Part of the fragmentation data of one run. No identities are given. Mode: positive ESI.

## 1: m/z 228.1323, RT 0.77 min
Intense [>50%]: 163.9408, 183.1067
Moderate [15-50%]: 111.0393, 116.0715, 123.0791, 130.0660, 145.9311, 183.1330, 186.9514, 204.9655

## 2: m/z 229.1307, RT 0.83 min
Intense [>50%]: 118.0855, 183.1136
Moderate [15-50%]: 184.1171
Faint [<15%]: 119.0919, 151.1121, 155.1206, 163.9374, 195.1101, 211.1044, 227.1002

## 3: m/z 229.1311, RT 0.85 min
Intense [>50%]: 118.0855, 183.1121
Moderate [15-50%]: 184.1149, 211.1043
Faint [<15%]: 105.0328, 116.0705, 119.0884, 138.0893, 145.9283, 204.9680

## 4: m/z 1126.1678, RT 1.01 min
Intense [>50%]: 188.0698, 205.0968
Moderate [15-50%]: 922.0090
Faint [<15%]: 118.0659, 144.0787, 146.0606, 147.0631, 189.0738, 206.1009, 923.0121

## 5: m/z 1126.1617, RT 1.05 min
Intense [>50%]: 188.0701, 205.0977
Moderate [15-50%]: 189.0767, 922.0089
Faint [<15%]: 159.0888, 206.1040, 207.0999, 789.9967, 918.9066, 922.9989

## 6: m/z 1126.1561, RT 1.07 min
Intense [>50%]: 188.0706, 205.0971, 922.0066
Moderate [15-50%]: 146.0601
Faint [<15%]: 144.0408, 159.0924, 189.0747, 227.0804, 789.9905, 923.0176

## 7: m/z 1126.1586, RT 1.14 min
Intense [>50%]: 188.0699, 205.0971, 922.0049
Moderate [15-50%]: 189.0739, 206.1028
Faint [<15%]: 132.0807, 146.0580, 159.0918, 207.1048, 923.0004

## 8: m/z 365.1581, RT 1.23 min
Intense [>50%]: 205.0959, 229.1033
Moderate [15-50%]: 117.0691, 130.0640, 165.0598, 188.0718, 189.0784, 199.9188, 285.0327, 349.1542

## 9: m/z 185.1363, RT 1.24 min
Intense [>50%]: 115.0531, 146.0602
Moderate [15-50%]: 117.0585, 118.0648, 141.0548, 142.0640, 143.0716, 144.0804, 170.0599
Faint [<15%]: 91.0532

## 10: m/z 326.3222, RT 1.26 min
Intense [>50%]: 285.2782
Moderate [15-50%]: 267.2676, 286.2846, 303.2911
Faint [<15%]: 95.0859, 96.0911, 118.9696, 137.1319, 304.2938, 324.1413

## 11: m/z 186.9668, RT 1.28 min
Intense [>50%]: 146.0600
Moderate [15-50%]: 115.0541, 118.0640, 144.0803
Faint [<15%]: 116.0568, 117.0580, 142.0648, 143.0707, 147.0625, 170.0588

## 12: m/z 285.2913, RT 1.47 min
Intense [>50%]: 117.0884, 131.1081, 135.1180, 159.1385, 163.1451, 229.1173
Moderate [15-50%]: 111.0819, 113.0583, 167.1456, 283.2632

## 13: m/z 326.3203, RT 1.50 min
Intense [>50%]: 285.2788
Moderate [15-50%]: 267.2669, 303.2882
Faint [<15%]: 111.0772, 168.0953, 179.1810, 249.2568, 268.2691, 286.2806, 303.0896

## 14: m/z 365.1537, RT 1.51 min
Intense [>50%]: 96.0794, 181.0354, 187.1124, 189.0920, 219.1201, 233.0916, 279.1009, 326.1100, 333.2026, 363.1709

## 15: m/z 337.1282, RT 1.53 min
Intense [>50%]: 120.0804, 141.9724, 150.0581, 166.0882, 182.0587, 270.8867, 274.1787

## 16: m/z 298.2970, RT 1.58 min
Intense [>50%]: 257.2471
Moderate [15-50%]: 183.0989, 239.2379, 258.2504, 275.2549
Faint [<15%]: 123.1145, 211.1218, 239.2818, 256.9957, 296.1611

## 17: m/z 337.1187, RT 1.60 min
Intense [>50%]: 120.0847, 223.1026, 245.0766, 273.0835, 291.0513, 321.1057

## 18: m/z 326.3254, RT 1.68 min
Intense [>50%]: 285.2778
Moderate [15-50%]: 267.2646, 286.2812
Faint [<15%]: 95.0881, 109.1003, 125.0946, 129.1010, 201.1913, 263.9081, 287.2896

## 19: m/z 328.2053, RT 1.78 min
Intense [>50%]: 285.2791
Moderate [15-50%]: 95.0880, 267.2711, 286.2797, 303.2888
Faint [<15%]: 127.1487, 139.1086, 173.1514, 249.2587, 282.1932

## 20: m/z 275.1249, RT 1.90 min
Intense [>50%]: 188.0727, 202.0853, 203.0881
Moderate [15-50%]: 104.0732, 118.0607, 189.0374, 191.8745, 257.2453, 258.2499, 273.1756

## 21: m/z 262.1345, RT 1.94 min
Intense [>50%]: 188.0708, 262.1315
Moderate [15-50%]: 118.0649, 132.0783, 170.0635, 187.0891, 189.0742, 205.0945, 216.1118, 236.0268

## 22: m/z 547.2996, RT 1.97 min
Intense [>50%]: 110.0707, 129.1021, 320.1234, 337.1025, 338.1035, 365.1428, 497.7432, 538.0027, 538.7562, 545.7918

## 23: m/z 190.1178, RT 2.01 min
Intense [>50%]: 144.1018
Moderate [15-50%]: 145.1042
Faint [<15%]: 118.0851, 130.9633, 146.0592, 146.1073, 149.9657, 169.9744, 172.0961, 178.8696

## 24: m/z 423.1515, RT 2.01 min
Intense [>50%]: 291.0865
Moderate [15-50%]: 123.0422, 139.0403, 225.1123
Faint [<15%]: 124.0466, 147.0412, 165.0546, 223.0916, 292.0921, 415.1807

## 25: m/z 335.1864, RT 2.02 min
Intense [>50%]: 129.0998, 139.0852, 149.0582, 157.1017, 233.0884, 235.1174, 276.0714, 304.1183, 317.1263, 329.4027

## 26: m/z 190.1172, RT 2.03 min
Intense [>50%]: 144.1019
Faint [<15%]: 118.0878, 125.0768, 133.1086, 145.1038, 146.1042, 165.9832, 168.0773, 172.0988, 172.1357

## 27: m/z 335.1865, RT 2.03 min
Intense [>50%]: 117.0561, 129.1179, 143.1212, 149.0561, 205.0961, 207.1198, 305.1248, 316.1322, 320.1377
Moderate [15-50%]: 141.8824

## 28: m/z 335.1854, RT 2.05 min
Intense [>50%]: 147.1112, 158.1192, 159.1142, 172.1014, 270.1197, 270.1509, 275.2298, 279.1456, 316.1313, 325.1336

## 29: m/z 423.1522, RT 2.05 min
Intense [>50%]: 139.0393, 291.0844
Moderate [15-50%]: 123.0438, 165.0582, 292.0914
Faint [<15%]: 119.0480, 162.0873, 223.0943, 283.6982, 302.1143

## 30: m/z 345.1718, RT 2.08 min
Intense [>50%]: 163.0760
Moderate [15-50%]: 105.0313, 129.1013, 155.0725, 171.1143, 181.0469, 211.1016, 232.1334, 300.1409, 321.8367

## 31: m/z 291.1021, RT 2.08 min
Intense [>50%]: 139.0386
Moderate [15-50%]: 123.0439, 147.0438, 165.0558, 207.0651
Faint [<15%]: 124.0494, 137.0225, 151.0354, 153.0527, 208.0708

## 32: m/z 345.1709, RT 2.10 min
Intense [>50%]: 163.0753
Moderate [15-50%]: 105.0353, 113.0723, 151.0508, 164.0777, 193.0523, 306.1046, 317.1097, 325.0901, 329.1536

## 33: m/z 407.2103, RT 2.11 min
Intense [>50%]: 143.0711, 153.0611, 156.0798, 169.0735, 172.0986, 257.1389, 265.1482, 358.1792, 367.2514, 405.1566

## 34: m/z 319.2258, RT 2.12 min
Intense [>50%]: 171.0981
Moderate [15-50%]: 172.1011
Faint [<15%]: 115.0534, 147.0628, 159.0909, 159.1190, 188.0717, 285.1248, 313.2029, 317.2163

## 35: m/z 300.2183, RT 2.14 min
Intense [>50%]: 133.0850, 283.1743
Moderate [15-50%]: 137.0598, 177.1114, 257.2456, 284.1770
Faint [<15%]: 134.0916, 239.1446, 258.2509, 285.1784

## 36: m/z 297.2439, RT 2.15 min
Intense [>50%]: 133.0849, 257.2481, 283.1748
Moderate [15-50%]: 136.0743, 149.1162, 177.1152, 239.1467
Faint [<15%]: 117.0912, 135.0445, 239.2337

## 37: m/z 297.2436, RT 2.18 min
Intense [>50%]: 133.0859, 283.1753
Moderate [15-50%]: 149.1173, 177.1111, 257.2473
Faint [<15%]: 131.1075, 150.1190, 197.1317, 239.1481, 275.2575

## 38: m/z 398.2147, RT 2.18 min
Intense [>50%]: 175.0665, 187.0852, 228.0590, 235.0595, 324.1842, 357.1305
Moderate [15-50%]: 121.0890, 151.1145, 178.0915, 229.0780

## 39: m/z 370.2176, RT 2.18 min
Intense [>50%]: 110.0684, 171.0987
Moderate [15-50%]: 177.0582, 201.0362, 223.1022, 240.9947, 258.1667, 324.1928, 367.4003, 368.2366

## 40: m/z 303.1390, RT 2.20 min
Intense [>50%]: 137.0598
Moderate [15-50%]: 94.0420, 122.0355
Faint [<15%]: 138.0641, 142.0746, 213.0906, 214.0348, 218.1733, 284.1816, 285.2891

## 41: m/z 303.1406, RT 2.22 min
Intense [>50%]: 137.0599
Moderate [15-50%]: 122.0340, 143.1184, 153.0692, 171.1110, 225.0873, 242.1349, 253.0839
Faint [<15%]: 149.1194, 301.1750

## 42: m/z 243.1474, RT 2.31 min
Intense [>50%]: 197.1294
Moderate [15-50%]: 129.0658, 132.1020, 198.1316
Faint [<15%]: 96.0404, 163.1445, 183.0822, 196.2225, 197.0952, 208.1253

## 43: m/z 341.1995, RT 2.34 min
Intense [>50%]: 327.2021
Moderate [15-50%]: 133.0860, 177.1124
Faint [<15%]: 105.0311, 163.0726, 195.1225, 221.1382, 239.1508, 283.1767, 309.1898

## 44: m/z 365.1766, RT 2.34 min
Intense [>50%]: 363.1615
Faint [<15%]: 129.1057, 171.1116, 172.0126, 195.0211, 275.1935, 345.1310, 346.1356, 346.1851, 363.2251

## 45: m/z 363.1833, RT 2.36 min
Intense [>50%]: 114.1277, 118.0865, 143.1188, 173.0415, 210.9888, 244.9614, 266.1237, 305.1559, 305.9448, 311.2079

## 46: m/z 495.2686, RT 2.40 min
Intense [>50%]: 222.9984, 267.1441, 272.1579, 300.0996, 381.6824, 418.2167, 419.1728, 486.7688, 488.7271, 493.2319

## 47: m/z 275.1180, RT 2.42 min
Intense [>50%]: 159.0910, 202.0873
Moderate [15-50%]: 184.0735
Faint [<15%]: 130.0639, 160.0932, 194.0618, 203.0903, 240.0643, 257.2485, 258.0800

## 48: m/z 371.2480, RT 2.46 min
Intense [>50%]: 133.0863, 177.1122
Moderate [15-50%]: 221.1382, 327.2027
Faint [<15%]: 95.0609, 175.0987, 195.1216, 239.1505, 283.1720, 328.2020

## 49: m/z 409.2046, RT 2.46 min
Intense [>50%]: 407.1908
Moderate [15-50%]: 106.0499, 129.1054, 139.9800, 155.0700, 181.0621, 201.0109, 250.1165, 269.0933, 406.3445

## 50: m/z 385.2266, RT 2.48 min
Intense [>50%]: 371.2280
Moderate [15-50%]: 133.0859, 177.1107
Faint [<15%]: 131.0681, 175.0994, 221.1383, 265.1662, 283.1757, 327.1991, 353.2188

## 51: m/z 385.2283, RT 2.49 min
Intense [>50%]: 133.0859, 371.2286
Moderate [15-50%]: 103.0393, 143.1173, 177.1137, 265.1674, 283.1700
Faint [<15%]: 129.1041, 137.0960, 327.2094

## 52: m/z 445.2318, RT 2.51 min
Intense [>50%]: 265.1436
Moderate [15-50%]: 247.1331
Faint [<15%]: 131.0843, 133.0852, 145.1006, 159.0794, 167.1040, 187.1119, 217.1231, 266.1466

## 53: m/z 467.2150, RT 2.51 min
Intense [>50%]: 153.1350, 157.0943, 176.0834, 177.0741, 185.1026, 243.1476, 247.0820, 287.0736, 356.2180, 465.2094

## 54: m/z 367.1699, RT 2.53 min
Intense [>50%]: 349.1374, 365.1354
Moderate [15-50%]: 93.0473, 121.0403, 305.1450, 350.1430
Faint [<15%]: 122.0447, 259.0970, 334.7793, 364.6880

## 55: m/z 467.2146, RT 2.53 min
Intense [>50%]: 156.9747, 178.0622, 250.1289, 267.1644, 282.1390, 290.0996, 297.1276, 338.1653, 419.1235, 444.1102

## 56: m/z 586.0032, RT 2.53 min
Intense [>50%]: 129.1021, 221.0735, 583.2953
Moderate [15-50%]: 110.0702, 159.1134, 197.0922, 199.0697, 229.1162, 253.0916, 481.7410

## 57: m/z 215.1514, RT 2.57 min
Intense [>50%]: 154.1224, 172.1322
Moderate [15-50%]: 137.0960, 173.1355
Faint [<15%]: 95.0835, 107.0871, 136.1125, 155.1264, 173.0597, 197.1246

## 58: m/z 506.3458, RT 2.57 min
Intense [>50%]: 489.2905
Moderate [15-50%]: 490.2904
Faint [<15%]: 133.0883, 177.1136, 189.1123, 195.1264, 207.1166, 215.1414, 239.1485, 491.2929

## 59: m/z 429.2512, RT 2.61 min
Intense [>50%]: 415.2537
Moderate [15-50%]: 133.0857, 177.1119, 226.1047
Faint [<15%]: 175.0963, 221.1381, 265.1702, 309.1910, 327.2029, 371.2244

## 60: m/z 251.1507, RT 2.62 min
Intense [>50%]: 191.1045
Moderate [15-50%]: 157.0864, 213.1117, 231.1247
Faint [<15%]: 116.0601, 129.0907, 192.1055, 214.1215, 223.0932, 232.1251

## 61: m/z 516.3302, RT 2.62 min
Intense [>50%]: 499.2749
Moderate [15-50%]: 177.1121, 217.1078, 261.1384, 271.1152, 272.1208, 500.2793
Faint [<15%]: 133.0852, 243.1223, 455.2408

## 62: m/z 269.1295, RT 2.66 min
Intense [>50%]: 126.0419, 262.1236, 267.1609, 267.2636
Moderate [15-50%]: 95.0841, 121.0999, 147.0460, 159.0515, 181.0861, 186.0938

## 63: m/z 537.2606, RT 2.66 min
Intense [>50%]: 121.0386, 140.1046, 173.0808, 181.0593, 266.1464, 365.1351, 370.0955, 402.7334, 469.1397, 535.2375

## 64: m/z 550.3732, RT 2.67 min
Intense [>50%]: 533.3177
Moderate [15-50%]: 189.1115, 534.3228
Faint [<15%]: 133.0864, 145.0863, 177.1110, 233.1389, 339.1968, 483.8471, 535.3297

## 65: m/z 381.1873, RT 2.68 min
Intense [>50%]: 121.0398, 363.1579
Moderate [15-50%]: 105.0694, 110.0924, 139.0477, 319.1631, 335.1707, 337.1703, 345.1450, 345.1754

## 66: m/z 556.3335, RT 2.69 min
Intense [>50%]: 129.0998, 190.9776, 194.1282, 200.0620, 207.1025, 253.0903, 273.1262, 282.9820, 437.6524, 543.3020

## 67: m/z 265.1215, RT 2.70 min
Intense [>50%]: 249.1120
Moderate [15-50%]: 250.1139
Faint [<15%]: 115.0545, 117.0668, 128.0597, 137.0924, 159.0830, 173.0641, 207.0993, 237.1111

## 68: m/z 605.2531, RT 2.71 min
Intense [>50%]: 249.1136, 336.1740, 524.2389, 602.2110, 602.7056
Moderate [15-50%]: 120.0869, 227.1322, 252.1296, 283.1726, 295.1605

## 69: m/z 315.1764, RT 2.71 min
Intense [>50%]: 279.1378
Moderate [15-50%]: 105.0339, 131.0495, 149.0607, 211.0753, 212.0821, 225.0911, 280.1411, 297.1470, 300.1254

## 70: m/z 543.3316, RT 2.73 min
Intense [>50%]: 261.1343
Moderate [15-50%]: 133.0850, 155.0695, 177.1125, 181.0486, 199.0976, 221.1366, 305.1583, 349.1811, 499.2814

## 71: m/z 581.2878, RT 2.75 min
Intense [>50%]: 122.0754, 177.1110, 189.1001, 249.1111, 269.1126, 365.1364, 477.1660, 543.2884, 566.0980, 579.7604

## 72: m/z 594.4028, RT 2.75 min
Intense [>50%]: 577.3418
Moderate [15-50%]: 177.1160
Faint [<15%]: 239.1893, 265.1430, 283.1725, 383.2288, 403.0924, 494.7003, 578.3395, 579.3476

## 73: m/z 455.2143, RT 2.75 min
Intense [>50%]: 239.0891
Moderate [15-50%]: 240.0904
Faint [<15%]: 259.1129, 291.1299, 313.2242, 327.0757, 367.8308, 385.1468, 420.8021, 445.2253

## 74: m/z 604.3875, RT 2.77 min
Intense [>50%]: 587.3250, 588.3344
Moderate [15-50%]: 177.1089, 217.1085, 236.1640, 294.1090, 365.1385, 589.3248, 601.3306, 601.6680

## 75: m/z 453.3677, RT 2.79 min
Intense [>50%]: 114.0889
Moderate [15-50%]: 95.0706, 121.0364, 140.0528, 181.0505, 209.1637, 227.0940, 239.0926, 268.1513, 435.3333

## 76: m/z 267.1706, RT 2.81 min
Intense [>50%]: 265.1413
Moderate [15-50%]: 109.0622, 123.1157, 141.0924, 147.1184, 185.0755, 247.1485, 249.1146, 251.0070, 265.1019

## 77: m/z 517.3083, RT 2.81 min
Intense [>50%]: 503.3054
Moderate [15-50%]: 133.0855, 177.1121, 504.3078
Faint [<15%]: 221.1375, 265.1619, 283.1780, 353.2164, 415.2523, 499.2759

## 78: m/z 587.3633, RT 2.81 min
Intense [>50%]: 177.1141, 261.1328, 305.1579, 393.2059
Moderate [15-50%]: 111.0442, 221.1413, 262.1322, 287.1532, 499.2802, 543.3001

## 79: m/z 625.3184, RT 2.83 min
Intense [>50%]: 133.0871, 197.0839
Moderate [15-50%]: 197.1172, 349.1907, 415.1197, 446.0898, 526.9368, 588.3607, 621.3478, 622.3638

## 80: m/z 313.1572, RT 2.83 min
Intense [>50%]: 305.1595
Moderate [15-50%]: 149.0594, 160.0556, 161.0639, 189.0434, 230.1155, 233.0694, 269.1148, 294.1693, 311.1587

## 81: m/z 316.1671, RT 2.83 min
Intense [>50%]: 149.0600, 305.1579, 314.1477
Moderate [15-50%]: 164.0760, 175.0953, 208.1049, 219.1253, 230.1101, 274.1389, 313.1467

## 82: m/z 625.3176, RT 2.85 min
Intense [>50%]: 137.0574, 141.0651, 150.0848, 157.1291, 181.0461, 241.0810, 254.1128, 316.0031, 343.1393, 623.2809

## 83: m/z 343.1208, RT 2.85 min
Intense [>50%]: 181.0492
Moderate [15-50%]: 163.0759, 182.0520, 325.0948
Faint [<15%]: 97.0296, 105.0331, 127.0423, 140.0477, 145.0453, 199.0585

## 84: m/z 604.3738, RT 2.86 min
Intense [>50%]: 587.3279
Moderate [15-50%]: 588.3303
Faint [<15%]: 125.0594, 133.0855, 155.0690, 177.1150, 239.1494, 283.1746, 305.1573, 589.3377

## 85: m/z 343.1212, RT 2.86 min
Intense [>50%]: 181.0491
Moderate [15-50%]: 155.0724, 163.0740, 182.0533, 199.0605, 325.0897
Faint [<15%]: 123.0071, 123.0461, 164.0804, 326.0937

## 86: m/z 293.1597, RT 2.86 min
Intense [>50%]: 233.0690, 271.1306, 274.1692, 277.0951, 285.1596
Moderate [15-50%]: 189.0426, 205.0920, 207.0507, 249.1198, 251.0793

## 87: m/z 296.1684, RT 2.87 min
Intense [>50%]: 133.0852, 239.2367, 257.2475, 294.1436
Moderate [15-50%]: 121.0370, 144.0789, 177.1121, 188.1001, 286.1499, 293.1442

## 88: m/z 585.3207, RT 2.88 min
Intense [>50%]: 99.0439, 133.0851, 155.0678, 177.1113, 183.1520, 283.1758, 437.7395, 443.1763, 583.2513, 583.2948

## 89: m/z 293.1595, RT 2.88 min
Intense [>50%]: 285.1615
Moderate [15-50%]: 133.0849, 139.0509, 183.0793, 189.0437, 196.0858, 210.1129, 233.0685, 274.1699, 277.0944

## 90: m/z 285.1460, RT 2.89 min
Intense [>50%]: 144.0813, 156.0718, 167.0349, 167.1120, 187.1634, 193.1542, 209.0756, 209.1676, 244.0940, 266.1496

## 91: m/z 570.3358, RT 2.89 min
Intense [>50%]: 361.1667
Moderate [15-50%]: 183.9709, 219.1067, 285.1130, 286.1265, 319.1351, 393.1555, 405.1548, 416.4334, 567.3584

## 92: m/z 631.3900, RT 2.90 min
Intense [>50%]: 133.0858, 177.1131, 261.1312, 305.1597
Moderate [15-50%]: 99.0432, 199.0918, 243.1215, 331.1771, 349.1827, 437.2327

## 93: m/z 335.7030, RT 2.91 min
Intense [>50%]: 327.1713
Moderate [15-50%]: 316.1786, 316.6819, 327.6737
Faint [<15%]: 133.0857, 208.1013, 230.1127, 233.0709, 274.1429, 328.1757

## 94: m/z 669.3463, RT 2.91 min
Intense [>50%]: 144.0836, 152.1696, 173.9974, 183.0766, 209.0899, 241.0378, 277.0963, 358.1793, 607.3483, 659.1390

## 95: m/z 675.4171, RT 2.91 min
Intense [>50%]: 133.0863, 177.1105, 631.3524
Moderate [15-50%]: 178.1179, 221.1403, 257.1803, 365.1297, 437.2321, 543.3001, 587.3239

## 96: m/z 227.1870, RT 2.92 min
Intense [>50%]: 209.1562
Moderate [15-50%]: 109.1007, 127.0739, 127.1113, 133.1015, 140.1187, 169.1241, 191.1430, 210.1570, 213.1791

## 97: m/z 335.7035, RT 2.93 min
Intense [>50%]: 327.1711
Moderate [15-50%]: 133.0845, 161.0636, 189.0420, 233.0716, 260.1103, 313.1382, 316.1782, 325.1907, 327.6742

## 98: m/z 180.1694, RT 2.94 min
Intense [>50%]: 107.0700, 163.1326
Moderate [15-50%]: 126.0445, 145.0167, 154.0740, 164.1365
Faint [<15%]: 101.0963, 119.0543, 128.0583, 175.0634

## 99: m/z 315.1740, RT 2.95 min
Intense [>50%]: 149.0611, 189.0408, 233.0712, 277.0962
Moderate [15-50%]: 174.0735, 183.0769, 196.0863, 207.0569, 227.1016, 251.0804

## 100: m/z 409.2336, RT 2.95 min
Intense [>50%]: 247.0850
Moderate [15-50%]: 219.0935, 265.0961, 266.0977, 364.2077
Faint [<15%]: 111.0100, 131.0396, 182.1042, 237.0985, 363.2130

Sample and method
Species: Homo sapiens
Mass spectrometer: maXis
Material: skin swab
Dataset: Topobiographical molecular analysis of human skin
